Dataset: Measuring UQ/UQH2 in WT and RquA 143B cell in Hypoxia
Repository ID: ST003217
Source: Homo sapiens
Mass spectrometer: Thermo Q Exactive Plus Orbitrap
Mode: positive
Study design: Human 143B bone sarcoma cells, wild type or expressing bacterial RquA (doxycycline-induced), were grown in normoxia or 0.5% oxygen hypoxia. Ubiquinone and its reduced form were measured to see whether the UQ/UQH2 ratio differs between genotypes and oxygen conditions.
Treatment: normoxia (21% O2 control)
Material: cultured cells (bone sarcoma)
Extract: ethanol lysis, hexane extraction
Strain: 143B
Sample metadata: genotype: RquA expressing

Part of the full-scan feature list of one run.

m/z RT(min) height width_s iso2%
664.453 0.04 2.2e5 1 -
663.451 0.10 5.3e5 2 11
647.457 0.10 2.2e5 1 10
614.622 0.17 2.5e5 2 -
612.607 0.17 2.1e5 3 -
663.451 0.19 4.9e5 2 -
731.550 0.38 7.1e5 15 -
632.634 0.42 3.1e5 1 -
630.620 0.42 2.1e5 0 -
664.452 0.42 2.1e5 1 -
860.501 0.43 2.8e5 2 -
731.551 0.45 1.1e6 1 -
817.706 0.45 2.1e5 2 -
632.634 0.45 3.9e5 0 -
630.620 0.45 2.7e5 0 -
614.622 0.46 7.7e5 1 17
612.606 0.46 6.4e5 1 -
760.876 0.47 4.4e5 8 -
748.621 0.47 2.1e6 7 -
772.613 0.47 1.5e6 7 -
798.634 0.47 8.5e5 6 -
820.620 0.47 7.4e5 6 -
802.671 0.47 5.4e5 6 11
781.556 0.47 5.4e5 8 -
776.562 0.47 3.9e5 8 -
864.656 0.47 3.0e5 5 -
848.663 0.47 2.2e5 2 -
760.585 0.47 7.2e7 7 14
786.599 0.47 3.1e7 6 -
734.569 0.47 1.1e7 8 -
792.552 0.47 4.3e6 6 -
746.601 0.47 3.9e6 7 -
730.538 0.47 3.5e6 7 -
744.590 0.47 2.8e6 7 -
810.598 0.47 2.3e6 7 -
732.556 0.47 2.1e6 7 -
719.578 0.47 1.6e6 7 -
705.514 0.47 1.6e6 8 -
796.619 0.47 1.6e6 7 -
794.592 0.47 1.5e6 7 -
721.593 0.47 1.4e6 6 -
815.704 0.47 1.3e6 9 -
758.570 0.47 1.3e6 8 -
836.617 0.47 1.2e6 6 -
812.611 0.47 9.1e5 6 -
824.652 0.47 8.7e5 3 -
814.642 0.47 8.2e5 6 -
813.694 0.47 7.8e5 7 -
822.637 0.47 6.6e5 6 -
760.303 0.47 5.7e5 6 -
838.634 0.47 4.8e5 6 -
818.590 0.47 4.7e5 6 -
799.649 0.47 4.2e5 6 -
842.665 0.47 2.9e5 6 -
801.667 0.47 2.7e5 3 -
850.670 0.47 2.5e5 4 -
786.300 0.47 2.1e5 8 -
760.217 0.47 2.1e5 8 -
770.605 0.47 1.6e6 6 -
760.362 0.47 6.1e5 7 -
752.552 0.47 5.1e5 8 -
817.684 0.47 2.7e5 2 -
786.368 0.47 2.3e5 7 -
840.653 0.47 2.2e5 3 -
718.574 0.48 3.8e6 7 -
720.589 0.48 3.2e6 7 -
774.634 0.48 3.1e6 7 -
780.554 0.48 1.1e6 8 -
771.607 0.48 7.3e5 6 -
816.698 0.48 7.1e5 7 -
800.653 0.48 5.2e5 6 -
707.545 0.48 4.4e5 8 -
834.604 0.48 4.0e5 4 -
738.542 0.48 3.2e5 7 -
777.549 0.48 2.8e5 12 -
819.597 0.48 2.6e5 6 -
856.584 0.48 2.1e5 6 -
731.529 0.48 1.4e6 8 -
722.597 0.48 3.7e5 6 -
761.302 0.48 2.7e5 8 -
737.580 0.48 2.6e5 8 -
814.652 0.51 4.3e5 1 -
760.470 0.52 7.3e5 1 -
761.480 0.54 3.7e5 3 -
628.536 0.55 2.3e5 11 -
852.481 0.56 2.1e5 3 -
627.534 0.57 4.6e5 15 -
904.591 0.57 2.2e5 11 -
603.535 0.59 2.3e5 16 -
887.559 0.59 2.2e5 16 -
786.481 0.64 2.1e5 8 -
790.632 0.65 5.5e5 7 -
760.362 0.65 4.4e5 8 -
760.470 0.66 6.8e5 6 -
814.654 0.66 4.5e5 8 -
663.446 0.68 3.8e5 2 -
860.501 0.71 2.6e5 10 -
726.542 0.72 5.1e5 9 -
814.675 0.72 3.5e5 1 -
790.631 0.73 2.6e5 0 -
